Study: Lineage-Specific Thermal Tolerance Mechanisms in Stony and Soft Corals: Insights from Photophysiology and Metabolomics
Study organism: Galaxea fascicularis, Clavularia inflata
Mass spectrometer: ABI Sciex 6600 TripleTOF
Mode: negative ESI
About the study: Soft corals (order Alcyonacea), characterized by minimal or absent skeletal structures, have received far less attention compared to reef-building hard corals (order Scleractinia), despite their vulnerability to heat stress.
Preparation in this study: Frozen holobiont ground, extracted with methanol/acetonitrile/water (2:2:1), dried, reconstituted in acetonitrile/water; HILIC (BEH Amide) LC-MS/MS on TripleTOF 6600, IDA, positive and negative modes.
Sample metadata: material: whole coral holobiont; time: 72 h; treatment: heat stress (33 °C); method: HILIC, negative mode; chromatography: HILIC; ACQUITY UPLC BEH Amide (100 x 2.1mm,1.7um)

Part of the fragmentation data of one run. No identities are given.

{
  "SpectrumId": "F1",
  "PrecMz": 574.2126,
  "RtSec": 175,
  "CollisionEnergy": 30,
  "mz": [154.900,213.929,500.270,522.332,522.381,524.255,530.293,536.264,538.235,544.301],
  "height": [0.02,0.09,0.08,0.04,0.24,0.04,0.09,0.02,1.00,0.07]
}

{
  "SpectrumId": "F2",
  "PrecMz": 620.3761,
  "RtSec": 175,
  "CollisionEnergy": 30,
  "mz": [59.016,218.100,236.121,283.244,327.231,501.290,546.336,546.395,556.353],
  "height": [0.03,0.15,0.02,0.17,0.70,0.06,1.00,0.02,0.04]
}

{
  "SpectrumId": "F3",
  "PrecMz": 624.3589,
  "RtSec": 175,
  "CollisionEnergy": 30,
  "mz": [128.892,130.892,142.977,302.988,355.254,546.330,574.351,574.367,574.379],
  "height": [0.53,0.27,0.22,0.24,0.35,0.33,0.22,0.89,1.00]
}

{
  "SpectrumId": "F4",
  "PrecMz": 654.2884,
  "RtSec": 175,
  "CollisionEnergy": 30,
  "mz": [92.927,92.934,130.888,144.865,566.260,566.283,604.287,616.161,618.165],
  "height": [0.30,0.08,0.21,0.08,0.04,0.11,0.28,0.22,1.00]
}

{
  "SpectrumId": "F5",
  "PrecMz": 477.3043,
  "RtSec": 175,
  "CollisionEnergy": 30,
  "mz": [78.963,152.993,237.058,239.239,375.227,433.231,441.272,441.300,477.303],
  "height": [0.03,0.15,0.15,0.05,0.11,0.06,0.05,0.12,1.00]
}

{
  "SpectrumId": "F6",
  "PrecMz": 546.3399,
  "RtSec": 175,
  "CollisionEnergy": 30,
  "mz": [218.103,229.196,236.112,283.245,327.231,405.286,494.356,496.366,510.196,546.336],
  "height": [0.29,0.10,0.10,0.31,0.76,0.05,1.00,0.14,0.06,0.30]
}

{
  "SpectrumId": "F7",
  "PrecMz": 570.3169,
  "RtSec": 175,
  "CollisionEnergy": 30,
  "mz": [218.106,257.221,257.238,301.216,301.983,409.980,462.992,464.999,520.325,520.370],
  "height": [0.09,0.11,0.05,0.82,0.04,0.14,0.18,0.07,1.00,0.36]
}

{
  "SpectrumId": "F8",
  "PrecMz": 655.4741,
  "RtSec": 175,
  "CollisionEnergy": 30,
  "mz": [92.928,140.014,619.172,620.203,655.477],
  "height": [0.02,0.02,0.02,0.01,1.00]
}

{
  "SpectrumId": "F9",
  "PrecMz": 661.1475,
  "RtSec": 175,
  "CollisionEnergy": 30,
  "mz": [507.191,519.156,521.181,535.206,564.169,579.172,623.169,625.183,659.498,661.153],
  "height": [0.07,0.11,0.10,0.08,0.09,0.08,0.18,0.13,0.12,1.00]
}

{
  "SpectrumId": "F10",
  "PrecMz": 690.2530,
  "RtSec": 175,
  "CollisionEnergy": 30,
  "mz": [128.894,604.289,640.273],
  "height": [0.23,1.00,0.02]
}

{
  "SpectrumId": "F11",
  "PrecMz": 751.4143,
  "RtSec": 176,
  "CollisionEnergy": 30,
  "mz": [715.443,751.422],
  "height": [1.00,0.31]
}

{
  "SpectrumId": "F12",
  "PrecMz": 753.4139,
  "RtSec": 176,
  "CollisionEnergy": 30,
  "mz": [715.448,715.506,717.440,753.419],
  "height": [0.38,0.03,1.00,0.62]
}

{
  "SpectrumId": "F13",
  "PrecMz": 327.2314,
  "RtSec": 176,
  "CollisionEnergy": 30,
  "mz": [70.947,123.951,140.973,142.968],
  "height": [0.43,0.38,1.00,0.81]
}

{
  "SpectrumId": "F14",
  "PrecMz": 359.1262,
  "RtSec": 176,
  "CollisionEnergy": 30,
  "mz": [59.015,87.974,89.973,217.009,279.102,313.126],
  "height": [0.30,0.12,0.18,1.00,0.22,0.34]
}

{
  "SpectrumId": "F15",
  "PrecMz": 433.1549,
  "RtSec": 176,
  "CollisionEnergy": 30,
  "mz": [353.198],
  "height": [1.00]
}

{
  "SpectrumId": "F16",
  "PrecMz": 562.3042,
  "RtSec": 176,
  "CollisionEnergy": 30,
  "mz": [140.915,201.950,283.258,284.265,421.263,421.282,510.344,522.259,524.255,526.247],
  "height": [0.05,0.03,0.09,0.04,0.11,0.09,0.04,0.07,1.00,0.62]
}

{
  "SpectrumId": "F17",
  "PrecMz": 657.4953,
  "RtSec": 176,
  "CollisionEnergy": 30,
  "mz": [140.011,657.495],
  "height": [0.01,1.00]
}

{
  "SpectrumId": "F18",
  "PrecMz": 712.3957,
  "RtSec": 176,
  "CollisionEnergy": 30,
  "mz": [657.491,662.405],
  "height": [1.00,0.08]
}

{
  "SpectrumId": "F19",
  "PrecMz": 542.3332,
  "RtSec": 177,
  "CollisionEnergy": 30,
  "mz": [490.319,492.343],
  "height": [0.05,1.00]
}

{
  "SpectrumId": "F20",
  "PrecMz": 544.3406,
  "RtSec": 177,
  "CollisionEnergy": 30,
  "mz": [492.343,494.357,494.406],
  "height": [0.37,1.00,0.03]
}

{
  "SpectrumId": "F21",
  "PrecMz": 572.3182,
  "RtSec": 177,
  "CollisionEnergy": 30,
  "mz": [218.110,297.279,301.216,303.227,520.318,520.352,522.339,522.382,536.222,536.262],
  "height": [0.25,0.25,0.92,0.41,1.00,0.16,0.39,0.19,0.54,0.19]
}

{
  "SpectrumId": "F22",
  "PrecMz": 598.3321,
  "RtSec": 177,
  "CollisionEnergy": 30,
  "mz": [218.102,236.114,283.239,327.230,329.243,501.280,546.340,548.348],
  "height": [0.13,0.03,0.12,0.49,0.08,0.06,1.00,0.21]
}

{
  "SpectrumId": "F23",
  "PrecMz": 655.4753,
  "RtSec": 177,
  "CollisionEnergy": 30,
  "mz": [92.928,140.013,327.234,329.246,546.334,546.365,548.344,605.294,619.171,655.476],
  "height": [0.01,0.01,0.01,0.01,0.03,0.01,0.01,0.01,0.03,1.00]
}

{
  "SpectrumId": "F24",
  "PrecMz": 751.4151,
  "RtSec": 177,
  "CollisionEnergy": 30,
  "mz": [715.438,751.410],
  "height": [1.00,0.40]
}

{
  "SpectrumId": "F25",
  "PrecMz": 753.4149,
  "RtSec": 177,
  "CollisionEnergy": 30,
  "mz": [715.439,717.438,753.415],
  "height": [0.56,1.00,0.60]
}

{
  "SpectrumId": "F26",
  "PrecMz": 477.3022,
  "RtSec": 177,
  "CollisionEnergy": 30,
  "mz": [78.958,129.095,152.994,153.002,181.039,237.072,239.237,375.233,393.239,477.304],
  "height": [0.01,0.01,0.08,0.01,0.03,0.07,0.05,0.09,0.07,1.00]
}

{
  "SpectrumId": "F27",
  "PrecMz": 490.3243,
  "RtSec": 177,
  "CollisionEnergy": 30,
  "mz": [78.959,140.009,140.978,196.034,248.979,250.971,293.274,429.272,477.316,490.324],
  "height": [0.03,0.03,0.02,0.08,0.02,0.01,0.05,0.06,0.01,1.00]
}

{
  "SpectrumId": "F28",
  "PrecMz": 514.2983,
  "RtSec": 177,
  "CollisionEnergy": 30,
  "mz": [224.069,464.308],
  "height": [0.03,1.00]
}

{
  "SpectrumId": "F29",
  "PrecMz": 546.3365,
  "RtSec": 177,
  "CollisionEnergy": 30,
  "mz": [218.102,229.192,236.111,283.240,327.232,494.355,496.364,510.208,510.238,546.328],
  "height": [0.77,0.05,0.21,0.30,1.00,0.90,0.30,0.11,0.07,0.36]
}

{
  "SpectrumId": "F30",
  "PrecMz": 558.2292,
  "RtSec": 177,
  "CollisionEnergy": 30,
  "mz": [197.954,283.263,508.338,520.236,522.255],
  "height": [0.02,0.42,0.37,0.02,1.00]
}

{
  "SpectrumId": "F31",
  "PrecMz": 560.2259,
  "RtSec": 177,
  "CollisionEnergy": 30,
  "mz": [199.955,283.261,499.181,508.339,510.343,522.253,522.313,524.253],
  "height": [0.03,0.29,0.02,0.26,0.07,0.66,0.02,1.00]
}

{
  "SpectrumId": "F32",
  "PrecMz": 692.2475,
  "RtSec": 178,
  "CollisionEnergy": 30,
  "mz": [128.894,130.889,489.484,541.503,604.273,604.290,606.244,606.268,606.292,671.506],
  "height": [0.11,0.21,0.07,0.12,0.27,0.34,0.10,0.38,0.49,1.00]
}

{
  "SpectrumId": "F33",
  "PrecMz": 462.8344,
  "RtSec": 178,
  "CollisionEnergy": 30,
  "mz": [78.959,140.012,195.973,196.038,265.257,266.255,301.985,401.240,402.252,427.282],
  "height": [0.22,0.31,0.10,1.00,0.41,0.21,0.12,0.37,0.20,0.33]
}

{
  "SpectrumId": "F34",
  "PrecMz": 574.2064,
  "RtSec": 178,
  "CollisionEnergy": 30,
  "mz": [154.897,213.935,513.145,522.342,530.275,530.302,536.221,538.234,538.348,574.206],
  "height": [0.06,0.10,0.17,0.06,0.05,0.34,0.09,1.00,0.06,0.19]
}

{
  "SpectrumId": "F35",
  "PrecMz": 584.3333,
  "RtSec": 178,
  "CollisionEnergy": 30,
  "mz": [307.257,308.262,309.275,524.249,524.268,532.327,534.355,548.252,548.274,584.336],
  "height": [0.45,0.34,0.18,0.12,0.24,0.18,0.63,0.12,1.00,0.25]
}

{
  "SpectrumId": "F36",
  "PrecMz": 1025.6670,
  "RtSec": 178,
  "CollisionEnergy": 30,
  "mz": [464.307,716.493,989.465,1025.653],
  "height": [0.93,0.19,0.22,1.00]
}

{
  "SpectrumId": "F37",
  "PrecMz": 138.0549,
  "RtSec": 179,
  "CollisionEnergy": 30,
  "mz": [108.022],
  "height": [1.00]
}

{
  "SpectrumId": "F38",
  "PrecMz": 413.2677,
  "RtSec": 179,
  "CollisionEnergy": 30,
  "mz": [129.105,130.086,148.861,199.182,413.273],
  "height": [0.37,0.65,0.60,0.69,1.00]
}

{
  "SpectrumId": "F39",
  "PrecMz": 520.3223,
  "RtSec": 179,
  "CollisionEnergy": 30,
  "mz": [142.969,195.978,197.966,301.210,301.226,462.293],
  "height": [0.19,0.29,0.47,0.40,0.81,1.00]
}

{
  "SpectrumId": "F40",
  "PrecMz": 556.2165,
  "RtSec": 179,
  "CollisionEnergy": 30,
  "mz": [138.920,197.948,279.223,281.246,495.176,504.304,506.321,512.341,518.314,520.242],
  "height": [0.03,0.06,0.05,0.52,0.07,0.05,0.69,0.04,0.04,1.00]
}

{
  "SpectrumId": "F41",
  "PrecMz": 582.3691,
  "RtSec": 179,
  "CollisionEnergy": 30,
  "mz": [283.238,283.261,305.238,307.260,464.299,508.335,522.266,532.313,532.339,546.312],
  "height": [0.05,0.40,0.13,0.16,0.16,1.00,0.37,0.11,0.49,0.04]
}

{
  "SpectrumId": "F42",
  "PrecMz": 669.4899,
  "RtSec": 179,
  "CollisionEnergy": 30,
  "mz": [140.012,508.332,669.493],
  "height": [0.01,0.01,1.00]
}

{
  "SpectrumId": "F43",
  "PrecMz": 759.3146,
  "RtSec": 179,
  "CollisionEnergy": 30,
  "mz": [669.510,759.320],
  "height": [0.23,1.00]
}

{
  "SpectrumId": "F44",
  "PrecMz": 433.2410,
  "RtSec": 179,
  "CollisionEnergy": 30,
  "mz": [129.104,433.245],
  "height": [0.41,1.00]
}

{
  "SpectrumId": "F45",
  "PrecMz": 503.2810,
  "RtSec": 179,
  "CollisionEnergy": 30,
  "mz": [113.021,253.217,465.319,503.288],
  "height": [0.12,0.30,0.20,1.00]
}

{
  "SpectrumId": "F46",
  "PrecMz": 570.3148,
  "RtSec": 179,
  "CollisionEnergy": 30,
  "mz": [218.105,236.110,257.226,301.216,475.267,520.326],
  "height": [0.10,0.06,0.09,0.62,0.05,1.00]
}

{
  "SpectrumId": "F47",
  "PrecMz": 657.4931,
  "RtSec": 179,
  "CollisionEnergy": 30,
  "mz": [140.011,657.497],
  "height": [0.01,1.00]
}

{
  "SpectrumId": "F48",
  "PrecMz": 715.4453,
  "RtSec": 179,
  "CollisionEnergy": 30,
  "mz": [657.502],
  "height": [1.00]
}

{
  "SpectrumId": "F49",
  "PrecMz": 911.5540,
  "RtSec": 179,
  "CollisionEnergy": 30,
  "mz": [715.468,908.657,911.559],
  "height": [0.01,0.01,1.00]
}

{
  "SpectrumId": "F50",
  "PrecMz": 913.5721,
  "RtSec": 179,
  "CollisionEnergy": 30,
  "mz": [913.584],
  "height": [1.00]
}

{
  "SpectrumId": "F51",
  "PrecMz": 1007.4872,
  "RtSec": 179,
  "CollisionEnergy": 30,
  "mz": [657.266,705.259,913.582,969.530,971.527],
  "height": [0.04,0.04,0.45,0.03,1.00]
}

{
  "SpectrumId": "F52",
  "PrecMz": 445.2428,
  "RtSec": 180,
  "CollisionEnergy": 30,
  "mz": [123.951,130.091,140.974,148.040,250.983,303.975,445.248],
  "height": [0.03,0.10,0.03,0.20,0.04,0.10,1.00]
}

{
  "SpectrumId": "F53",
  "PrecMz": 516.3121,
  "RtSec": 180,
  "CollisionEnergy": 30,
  "mz": [464.311,466.328],
  "height": [0.28,1.00]
}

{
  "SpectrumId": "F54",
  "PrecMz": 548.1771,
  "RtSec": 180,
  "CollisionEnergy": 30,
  "mz": [213.933,255.234,279.234,487.139,496.371,504.224,510.189,510.209,512.203,512.356],
  "height": [0.17,0.34,0.11,0.14,0.12,0.38,0.51,0.26,1.00,0.18]
}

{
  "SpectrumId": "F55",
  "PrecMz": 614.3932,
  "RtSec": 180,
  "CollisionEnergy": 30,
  "mz": [132.887,339.316,339.335,536.370,536.392,562.382,564.392,578.286],
  "height": [0.03,0.07,0.10,0.06,0.06,0.18,1.00,0.12]
}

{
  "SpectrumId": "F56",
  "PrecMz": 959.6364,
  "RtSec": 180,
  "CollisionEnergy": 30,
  "mz": [436.284,464.313,898.474,921.579,923.547,923.579,959.637],
  "height": [0.48,0.94,0.12,0.28,0.44,1.00,0.10]
}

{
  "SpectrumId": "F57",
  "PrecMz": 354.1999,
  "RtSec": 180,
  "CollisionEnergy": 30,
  "mz": [130.080,130.094,136.116,142.974,197.132,223.103],
  "height": [0.20,1.00,0.41,0.31,0.25,0.26]
}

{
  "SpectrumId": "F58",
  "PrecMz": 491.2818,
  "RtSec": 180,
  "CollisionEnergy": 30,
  "mz": [195.972,196.039,239.236,240.992,241.222,241.232,375.220,436.282,453.268,491.279],
  "height": [0.02,0.09,0.10,0.02,0.02,0.02,0.03,1.00,0.03,0.14]
}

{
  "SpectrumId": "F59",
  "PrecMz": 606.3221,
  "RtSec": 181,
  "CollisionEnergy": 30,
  "mz": [142.973,331.259,510.183,520.327,520.348,546.274,546.295,554.320,556.339,556.391],
  "height": [0.05,0.37,0.06,0.30,0.06,0.06,0.06,0.12,1.00,0.10]
}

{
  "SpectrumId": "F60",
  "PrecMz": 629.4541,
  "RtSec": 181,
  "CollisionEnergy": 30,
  "mz": [125.947,556.363,591.140],
  "height": [0.12,0.16,1.00]
}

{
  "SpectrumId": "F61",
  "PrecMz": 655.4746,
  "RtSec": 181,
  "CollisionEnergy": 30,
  "mz": [130.890,131.891,140.010,655.480],
  "height": [0.01,0.01,0.01,1.00]
}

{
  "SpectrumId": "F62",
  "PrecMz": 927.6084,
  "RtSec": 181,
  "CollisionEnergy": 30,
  "mz": [436.286,462.297,463.302,464.309],
  "height": [0.10,0.78,0.06,1.00]
}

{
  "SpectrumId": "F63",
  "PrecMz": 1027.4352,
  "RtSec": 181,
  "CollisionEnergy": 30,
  "mz": [464.287,464.307,532.191,532.231,955.446,955.489,989.475,991.449,991.478,991.553],
  "height": [0.06,0.10,0.14,0.13,0.13,0.21,0.41,0.84,1.00,0.14]
}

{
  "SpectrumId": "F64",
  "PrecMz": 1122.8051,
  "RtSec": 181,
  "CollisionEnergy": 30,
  "mz": [657.465,657.493,657.514,991.465],
  "height": [0.37,1.00,0.57,0.16]
}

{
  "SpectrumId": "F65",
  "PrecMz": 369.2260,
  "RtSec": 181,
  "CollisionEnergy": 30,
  "mz": [85.027,109.068,155.074,179.145],
  "height": [1.00,0.28,0.17,0.36]
}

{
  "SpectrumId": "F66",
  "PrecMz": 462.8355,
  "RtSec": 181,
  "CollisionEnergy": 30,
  "mz": [78.959,140.013,141.012,195.978,196.036,197.038,265.253,266.257,401.248,402.247],
  "height": [0.22,0.35,0.03,0.06,1.00,0.09,0.39,0.12,0.22,0.15]
}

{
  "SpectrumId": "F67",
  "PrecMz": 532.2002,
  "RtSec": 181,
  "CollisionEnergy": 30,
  "mz": [197.957,199.956,255.232,256.240,257.238,480.308,482.313,494.227,494.286,496.226],
  "height": [0.03,0.04,0.69,0.02,0.03,0.60,0.06,0.50,0.02,1.00]
}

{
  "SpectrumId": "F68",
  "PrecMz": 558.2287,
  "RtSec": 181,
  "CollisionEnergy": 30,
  "mz": [283.264,508.340,520.246,522.257],
  "height": [0.39,1.00,0.04,0.56]
}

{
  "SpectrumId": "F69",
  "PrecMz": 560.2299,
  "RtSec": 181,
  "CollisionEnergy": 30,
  "mz": [283.263,474.341,508.340,510.347,522.255,524.258],
  "height": [0.39,0.04,1.00,0.10,0.33,0.43]
}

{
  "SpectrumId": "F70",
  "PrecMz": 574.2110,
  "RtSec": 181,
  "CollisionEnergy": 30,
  "mz": [213.937,508.331,513.154,522.362,522.378,522.392,536.226,538.230,538.264,574.214],
  "height": [0.13,0.07,0.09,0.13,0.08,0.23,0.19,1.00,0.36,0.14]
}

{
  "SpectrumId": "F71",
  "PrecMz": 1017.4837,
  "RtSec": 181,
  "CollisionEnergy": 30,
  "mz": [973.544,979.509,981.516,1017.494],
  "height": [0.01,0.04,0.35,1.00]
}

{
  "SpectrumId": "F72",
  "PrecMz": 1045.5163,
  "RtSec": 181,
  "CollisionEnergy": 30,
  "mz": [981.542,1007.517,1007.556,1009.486,1009.534,1009.591,1017.438,1017.472,1017.501,1045.528],
  "height": [0.02,0.08,0.04,0.01,0.34,0.05,0.02,0.02,0.04,1.00]
}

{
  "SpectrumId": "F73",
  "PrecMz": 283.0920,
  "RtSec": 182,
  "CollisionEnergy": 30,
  "mz": [58.008,59.012,120.977,182.072,197.087],
  "height": [0.09,0.66,0.14,1.00,0.69]
}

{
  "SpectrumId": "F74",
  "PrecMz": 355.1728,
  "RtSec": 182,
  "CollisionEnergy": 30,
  "mz": [70.948,81.035,87.972,111.047,123.088,123.946,140.977,142.974,193.978,195.970],
  "height": [0.54,0.09,0.28,0.52,0.11,0.11,1.00,0.53,0.62,0.28]
}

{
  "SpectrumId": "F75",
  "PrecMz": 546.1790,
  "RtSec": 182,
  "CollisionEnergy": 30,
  "mz": [213.934,275.198,485.124,494.309,494.359,496.234,496.315,496.358,508.239,510.206],
  "height": [0.11,0.09,0.05,0.06,0.38,0.05,0.05,0.06,0.05,1.00]
}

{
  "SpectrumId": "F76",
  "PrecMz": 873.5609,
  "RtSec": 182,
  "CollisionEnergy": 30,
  "mz": [436.283],
  "height": [1.00]
}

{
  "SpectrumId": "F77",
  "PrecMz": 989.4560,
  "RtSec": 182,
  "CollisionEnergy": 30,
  "mz": [436.281,928.444,950.428,953.488,953.602,953.635,989.464],
  "height": [0.01,0.01,0.01,0.49,0.01,0.01,1.00]
}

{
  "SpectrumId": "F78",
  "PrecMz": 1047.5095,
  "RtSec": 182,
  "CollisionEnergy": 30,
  "mz": [1007.514,1009.471,1009.546,1009.573,1011.536,1011.568,1043.510,1047.506],
  "height": [0.04,0.05,0.17,0.02,0.14,0.07,0.10,1.00]
}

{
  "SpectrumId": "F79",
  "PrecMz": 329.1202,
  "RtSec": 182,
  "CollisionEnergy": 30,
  "mz": [113.995],
  "height": [1.00]
}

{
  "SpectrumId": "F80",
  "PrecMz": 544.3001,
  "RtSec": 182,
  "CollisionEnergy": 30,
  "mz": [275.201,405.272,492.346,494.307,494.355,508.248],
  "height": [0.09,0.03,0.02,0.06,1.00,0.05]
}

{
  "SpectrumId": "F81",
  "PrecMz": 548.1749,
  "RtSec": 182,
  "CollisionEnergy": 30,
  "mz": [213.936,215.928,255.232,474.338,487.124,494.364,510.204,510.252,512.203,512.262],
  "height": [0.06,0.13,0.19,0.27,0.07,0.07,0.62,0.11,1.00,0.10]
}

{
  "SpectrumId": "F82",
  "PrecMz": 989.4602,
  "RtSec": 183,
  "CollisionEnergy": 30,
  "mz": [953.494,989.464],
  "height": [0.52,1.00]
}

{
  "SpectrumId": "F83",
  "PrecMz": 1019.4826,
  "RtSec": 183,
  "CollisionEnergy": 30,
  "mz": [496.212,953.459,953.489,981.513,981.540,983.480,983.521,989.443,989.467,1019.490],
  "height": [0.04,0.05,0.09,0.10,0.04,0.10,0.31,0.09,0.24,1.00]
}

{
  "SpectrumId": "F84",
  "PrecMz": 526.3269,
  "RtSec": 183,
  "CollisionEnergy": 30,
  "mz": [218.095,218.114,227.205,255.229,257.225,283.254,283.274,329.249,474.346],
  "height": [0.12,0.04,0.06,0.29,0.08,0.02,0.04,0.05,1.00]
}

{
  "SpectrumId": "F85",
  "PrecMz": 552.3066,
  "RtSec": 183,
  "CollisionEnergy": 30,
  "mz": [224.069,253.218,277.219,283.242,327.226,478.289,494.236,502.282,502.297,514.211],
  "height": [0.24,1.00,0.77,0.15,0.59,0.67,0.24,0.16,0.28,0.33]
}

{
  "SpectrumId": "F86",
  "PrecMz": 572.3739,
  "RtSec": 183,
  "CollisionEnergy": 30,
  "mz": [297.279,512.208,520.372,522.390,536.214],
  "height": [0.05,0.03,0.09,1.00,0.02]
}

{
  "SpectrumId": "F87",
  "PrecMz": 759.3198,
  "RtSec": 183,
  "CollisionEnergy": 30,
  "mz": [699.438,759.326],
  "height": [0.07,1.00]
}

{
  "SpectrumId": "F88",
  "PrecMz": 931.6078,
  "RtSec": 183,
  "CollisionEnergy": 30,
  "mz": [436.281,895.541,931.608],
  "height": [1.00,0.43,0.16]
}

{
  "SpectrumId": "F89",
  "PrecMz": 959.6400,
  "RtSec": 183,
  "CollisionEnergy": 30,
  "mz": [436.283,959.647],
  "height": [1.00,0.31]
}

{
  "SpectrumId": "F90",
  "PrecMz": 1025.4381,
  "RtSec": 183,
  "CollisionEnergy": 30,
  "mz": [953.493,989.467],
  "height": [0.13,1.00]
}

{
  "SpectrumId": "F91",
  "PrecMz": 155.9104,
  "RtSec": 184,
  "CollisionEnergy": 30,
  "mz": [59.020,61.990],
  "height": [0.04,1.00]
}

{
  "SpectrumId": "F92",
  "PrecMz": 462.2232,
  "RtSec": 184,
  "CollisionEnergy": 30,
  "mz": [140.013,196.038,233.124,239.238,265.246,265.261,277.116,375.226,434.892,436.280],
  "height": [0.10,0.28,0.02,0.11,0.06,0.03,0.13,0.10,0.04,1.00]
}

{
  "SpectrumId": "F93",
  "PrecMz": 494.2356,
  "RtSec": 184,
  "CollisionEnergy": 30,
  "mz": [138.923,196.035,239.240,375.230,405.282,436.282,458.252,494.229],
  "height": [0.02,0.04,0.03,0.02,0.02,1.00,0.04,0.17]
}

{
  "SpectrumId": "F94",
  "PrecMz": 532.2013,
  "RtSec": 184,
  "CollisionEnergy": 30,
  "mz": [197.958,199.954,255.231,335.292,436.280,480.298,480.316,482.320,494.231,496.226],
  "height": [0.05,0.07,0.33,0.05,0.05,0.34,0.26,0.05,0.65,1.00]
}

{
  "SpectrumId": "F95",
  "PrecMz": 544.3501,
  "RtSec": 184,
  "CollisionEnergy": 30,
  "mz": [494.360],
  "height": [1.00]
}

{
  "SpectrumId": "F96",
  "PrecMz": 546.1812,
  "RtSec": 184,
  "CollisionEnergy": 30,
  "mz": [213.932,494.308,494.356,495.368,496.367,510.200],
  "height": [0.05,0.03,1.00,0.02,0.10,0.39]
}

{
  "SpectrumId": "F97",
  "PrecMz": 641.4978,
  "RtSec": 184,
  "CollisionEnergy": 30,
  "mz": [124.017,639.459,641.500],
  "height": [0.01,0.01,1.00]
}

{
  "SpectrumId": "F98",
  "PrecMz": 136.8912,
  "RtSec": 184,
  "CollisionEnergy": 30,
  "mz": [99.927,101.927,136.894],
  "height": [1.00,0.20,0.49]
}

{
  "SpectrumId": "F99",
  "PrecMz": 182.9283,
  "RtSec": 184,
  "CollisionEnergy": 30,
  "mz": [61.989,68.997,109.016,136.935,137.010,137.018],
  "height": [1.00,0.04,0.08,0.06,0.03,0.02]
}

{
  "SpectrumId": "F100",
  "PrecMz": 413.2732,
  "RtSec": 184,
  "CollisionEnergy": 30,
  "mz": [129.101,130.086,152.071,295.132,369.278],
  "height": [0.24,1.00,0.35,0.24,0.27]
}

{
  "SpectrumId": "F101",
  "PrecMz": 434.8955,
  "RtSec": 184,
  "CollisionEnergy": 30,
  "mz": [130.088,173.090,196.038,237.226,242.187,255.236,355.271,399.260],
  "height": [0.06,0.04,0.02,0.02,0.06,0.04,0.08,1.00]
}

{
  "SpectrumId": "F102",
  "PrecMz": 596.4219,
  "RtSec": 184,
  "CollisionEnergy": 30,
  "mz": [283.260,508.340,522.390],
  "height": [0.03,0.12,1.00]
}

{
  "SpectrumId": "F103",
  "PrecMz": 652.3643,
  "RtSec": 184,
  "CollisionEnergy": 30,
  "mz": [161.131,218.100,236.120,297.212,341.212,499.266,522.370,522.385,560.320,592.204],
  "height": [0.38,0.40,0.30,0.43,1.00,0.42,0.29,0.48,0.64,0.41]
}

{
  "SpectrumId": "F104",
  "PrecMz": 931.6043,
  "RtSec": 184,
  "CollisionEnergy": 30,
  "mz": [436.279,895.549,931.601],
  "height": [1.00,0.03,0.16]
}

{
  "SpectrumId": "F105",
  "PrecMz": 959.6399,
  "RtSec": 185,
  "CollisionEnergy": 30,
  "mz": [436.281,959.645],
  "height": [1.00,0.28]
}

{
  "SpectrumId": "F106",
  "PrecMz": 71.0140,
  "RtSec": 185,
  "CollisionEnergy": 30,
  "mz": [41.006,71.014],
  "height": [1.00,0.88]
}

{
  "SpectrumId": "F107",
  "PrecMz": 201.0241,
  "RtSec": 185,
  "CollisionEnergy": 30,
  "mz": [59.014],
  "height": [1.00]
}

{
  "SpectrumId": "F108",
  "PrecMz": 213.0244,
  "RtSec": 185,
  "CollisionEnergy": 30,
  "mz": [59.014,71.014],
  "height": [0.32,1.00]
}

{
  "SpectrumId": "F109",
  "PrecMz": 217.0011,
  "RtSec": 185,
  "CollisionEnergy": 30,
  "mz": [59.014,129.023,156.981],
  "height": [1.00,0.02,0.09]
}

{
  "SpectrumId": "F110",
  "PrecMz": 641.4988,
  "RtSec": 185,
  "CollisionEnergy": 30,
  "mz": [124.017,641.499],
  "height": [0.01,1.00]
}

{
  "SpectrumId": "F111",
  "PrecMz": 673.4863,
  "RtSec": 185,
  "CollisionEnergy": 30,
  "mz": [140.010,563.312,613.268,641.496,673.488],
  "height": [0.02,0.01,0.01,0.02,1.00]
}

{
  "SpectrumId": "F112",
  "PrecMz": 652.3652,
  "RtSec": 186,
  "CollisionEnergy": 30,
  "mz": [218.103,297.224,325.227,341.213,341.247,494.337,499.265,508.352,560.315,578.335],
  "height": [0.26,0.79,0.19,1.00,0.15,0.31,0.33,0.16,0.19,0.41]
}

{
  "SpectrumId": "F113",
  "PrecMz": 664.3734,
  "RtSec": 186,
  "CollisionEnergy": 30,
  "mz": [71.012,141.015,154.933,347.257,508.350,530.309,560.312,590.319,590.339],
  "height": [0.06,1.00,0.09,0.19,0.11,0.12,0.18,0.43,0.25]
}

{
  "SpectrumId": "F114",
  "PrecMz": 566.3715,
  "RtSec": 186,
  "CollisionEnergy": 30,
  "mz": [255.231,480.305,492.344],
  "height": [0.04,0.09,1.00]
}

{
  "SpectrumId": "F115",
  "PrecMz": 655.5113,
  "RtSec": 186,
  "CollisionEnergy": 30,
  "mz": [124.012,281.244,494.348,506.320],
  "height": [0.41,0.18,0.24,1.00]
}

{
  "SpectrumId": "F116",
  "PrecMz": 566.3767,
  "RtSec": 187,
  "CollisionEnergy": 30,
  "mz": [480.309,492.343],
  "height": [0.03,1.00]
}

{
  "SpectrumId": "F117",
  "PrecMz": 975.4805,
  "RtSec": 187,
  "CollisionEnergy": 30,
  "mz": [466.333,480.310,881.446,881.475,903.475,921.471,921.503,939.502,975.486],
  "height": [0.01,0.12,0.01,0.01,0.01,0.01,0.02,0.04,1.00]
}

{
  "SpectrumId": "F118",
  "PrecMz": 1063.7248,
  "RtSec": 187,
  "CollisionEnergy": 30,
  "mz": [480.303,494.346,494.365,554.344,568.396,582.337,975.479,989.668,989.698,1063.729],
  "height": [0.26,0.08,0.06,1.00,0.75,0.02,0.08,0.05,0.06,0.11]
}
